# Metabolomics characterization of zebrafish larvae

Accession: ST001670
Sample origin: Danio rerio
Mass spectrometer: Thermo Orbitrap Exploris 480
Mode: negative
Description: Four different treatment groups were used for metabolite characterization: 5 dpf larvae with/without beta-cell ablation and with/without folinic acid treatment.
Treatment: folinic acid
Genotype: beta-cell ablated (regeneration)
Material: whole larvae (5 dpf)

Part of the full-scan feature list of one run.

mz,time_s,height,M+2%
316.034,434,2.4e5,-
677.330,434,2.1e5,-
448.590,434,2.0e5,-
103.004,434,2.0e5,-
316.151,434,1.9e5,-
219.015,434,1.8e5,-
459.209,434,1.8e5,-
298.024,434,1.7e5,-
173.093,434,1.7e5,-
858.722,434,1.7e5,-
700.150,434,1.6e5,-
283.022,434,1.4e5,-
370.137,434,1.4e5,-
342.167,434,1.4e5,-
278.052,434,1.2e5,-
376.190,434,1.2e5,-
271.108,434,1.1e5,-
554.246,434,1.1e5,-
349.070,434,1.1e5,-
374.157,434,9.2e4,-
387.595,434,9.2e4,-
119.017,434,8.6e4,-
256.089,434,7.5e4,-
159.030,434,7.5e4,-
245.089,434,7.4e4,-
332.146,434,6.8e4,-
308.099,435,4.4e5,-
347.049,435,3.9e5,-
272.161,435,2.0e5,-
549.230,435,1.9e5,-
301.119,435,1.6e5,-
448.088,435,1.2e5,-
176.949,435,1.1e5,-
356.183,435,1.0e5,-
585.253,435,1.0e5,-
187.109,435,8.5e4,-
195.051,435,6.1e5,-
394.038,435,5.5e5,-
360.071,435,5.4e5,-
376.064,435,3.8e5,-
625.119,435,3.4e5,-
485.705,435,3.3e5,-
218.034,435,3.3e5,-
492.712,435,3.3e5,-
475.130,435,2.8e5,-
457.194,435,2.7e5,-
136.024,435,2.6e5,-
360.178,435,2.1e5,-
156.997,435,2.0e5,-
476.091,435,1.9e5,-
297.015,435,1.7e5,-
120.070,435,1.6e5,-
216.978,435,1.6e5,-
325.055,435,1.4e5,-
844.049,435,1.3e5,-
392.126,435,1.2e5,-
287.020,435,1.1e5,-
308.038,435,1.1e5,-
178.945,435,1.1e5,-
464.202,435,1.1e5,-
373.100,435,1.0e5,-
289.068,435,1.0e5,-
515.638,435,1.0e5,-
233.030,435,9.5e4,-
420.203,435,8.7e4,-
182.085,435,7.8e4,-
149.009,435,7.7e4,-
392.053,435,7.3e4,-
344.015,436,5.7e5,-
393.129,436,4.5e5,-
249.978,436,3.4e5,-
331.947,436,3.2e5,-
519.064,436,3.1e5,-
347.025,436,3.1e5,-
404.976,436,2.8e5,-
382.039,436,2.8e5,-
182.013,436,2.7e5,-
310.036,436,2.4e5,-
233.963,436,2.0e5,-
381.107,436,1.9e5,-
412.078,436,1.9e5,-
412.112,436,1.8e5,-
534.083,436,1.8e5,-
251.974,436,1.7e5,-
312.558,436,1.6e5,-
254.004,436,1.4e5,-
231.967,436,1.3e5,-
334.120,436,1.3e5,-
530.246,436,1.2e5,-
389.168,436,9.7e4,-
158.993,436,8.4e4,-
135.042,436,7.4e4,-
239.988,436,6.8e4,-
121.016,436,6.3e4,-
452.223,437,6.0e5,-
271.926,437,3.9e5,-
363.020,437,3.4e5,-
347.013,437,3.0e5,-
98.972,437,2.9e5,-
342.000,437,2.7e5,-
263.071,437,2.6e5,-
174.005,437,2.5e5,-
169.994,437,2.4e5,-
168.991,437,1.9e5,-
380.023,437,1.8e5,-
451.220,437,1.8e5,-
360.142,437,1.3e5,-
295.094,437,1.2e5,-
116.983,437,9.3e4,-
262.057,437,8.2e4,-
231.099,437,6.7e4,-
613.140,437,6.0e5,-
413.043,437,5.3e5,-
479.085,437,4.7e5,-
507.061,437,4.5e5,-
339.983,437,4.5e5,-
491.106,437,3.7e5,-
327.984,437,3.0e5,-
259.076,437,2.8e5,-
120.032,437,2.7e5,-
392.565,437,2.2e5,-
318.072,437,2.1e5,-
341.989,437,1.1e5,-
506.058,437,8.5e4,-
477.092,437,6.5e4,-
333.049,438,5.8e5,-
361.061,438,5.1e5,-
297.086,438,4.7e5,-
323.029,438,4.1e5,-
313.995,438,3.4e5,-
377.166,438,3.2e5,-
325.068,438,3.0e5,-
347.039,438,2.9e5,-
440.080,438,2.6e5,-
358.084,438,2.6e5,-
373.173,438,2.5e5,-
343.139,438,2.4e5,-
268.983,438,2.1e5,-
642.092,438,2.0e5,-
687.284,438,1.8e5,-
244.130,438,1.8e5,-
412.040,438,1.5e5,-
336.057,438,1.4e5,-
322.045,438,1.3e5,-
332.046,438,1.3e5,-
161.022,438,1.2e5,-
294.120,438,1.1e5,-
360.129,438,1.0e5,-
444.032,438,1.0e5,-
112.937,439,6.7e5,-
302.148,439,5.4e5,-
493.070,439,4.8e5,-
285.113,439,4.6e5,-
517.112,439,3.6e5,-
268.974,439,2.3e5,-
209.030,439,2.0e5,-
272.089,439,2.0e5,-
186.992,439,1.9e5,-
490.094,439,1.6e5,-
168.982,439,1.5e5,-
425.046,439,1.3e5,-
187.092,439,6.7e5,-
193.035,439,6.6e5,-
416.075,439,6.3e5,-
184.986,439,6.1e5,-
215.033,439,5.6e5,-
154.975,439,5.4e5,-
285.973,439,4.4e5,-
432.030,439,4.3e5,-
367.955,439,4.1e5,-
140.987,439,3.9e5,-
326.109,439,3.8e5,-
332.123,439,3.8e5,-
96.976,439,3.6e5,-
390.092,439,3.3e5,-
332.006,439,3.0e5,-
316.091,439,2.4e5,-
357.082,439,2.4e5,-
238.964,439,2.4e5,-
529.134,439,2.3e5,-
481.014,439,2.1e5,-
324.094,439,2.0e5,-
363.095,439,1.9e5,-
509.066,439,1.9e5,-
320.093,439,1.5e5,-
254.959,439,1.4e5,-
284.110,439,1.1e5,-
79.776,439,9.9e4,-
360.058,439,9.8e4,-
249.033,440,5.5e5,-
326.989,440,5.5e5,-
418.040,440,4.6e5,-
96.965,440,4.3e5,-
154.064,440,4.1e5,-
120.981,440,4.0e5,-
336.131,440,3.3e5,-
285.069,440,3.2e5,-
133.046,440,3.2e5,-
632.100,440,2.6e5,-
147.043,440,2.6e5,-
